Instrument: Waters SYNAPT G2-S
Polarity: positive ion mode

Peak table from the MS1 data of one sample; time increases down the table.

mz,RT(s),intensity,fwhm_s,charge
1014.767,769,3.4e2,7,-
451.171,769,3.4e2,35,-
704.546,769,2.9e2,21,-
799.682,769,2.8e2,8,-
594.418,769,2.8e2,12,-
716.548,769,2.7e2,6,-
971.746,769,2.7e2,19,-
820.558,769,2.5e2,14,-
551.629,770,1.2e3,26,-
1040.781,770,7.5e2,16,1
815.712,770,4.6e2,37,-
821.739,770,3.6e2,47,-
388.393,770,3.5e2,57,-
552.504,770,3.4e2,9,-
908.702,770,3.3e2,12,-
689.527,770,3.2e2,26,-
827.651,770,3.0e2,26,-
539.352,770,3.0e2,14,-
482.404,770,2.9e2,20,-
836.756,770,2.8e2,15,-
871.647,770,2.8e2,17,-
835.608,770,2.7e2,5,-
250.178,770,2.7e2,14,-
351.099,770,2.6e2,13,-
688.483,771,1.1e3,22,-
782.567,771,4.6e2,16,-
817.647,771,4.5e2,10,-
783.588,771,4.4e2,8,-
215.126,771,4.2e2,14,-
829.722,771,4.0e2,27,-
797.740,771,3.9e2,29,-
801.632,771,3.6e2,15,-
813.637,771,3.6e2,10,1
199.181,771,3.5e2,22,-
828.696,771,3.0e2,6,-
823.314,771,3.0e2,16,-
839.287,771,2.9e2,22,-
485.305,771,2.8e2,15,-
731.526,771,2.7e2,7,-
683.515,771,2.6e2,10,-
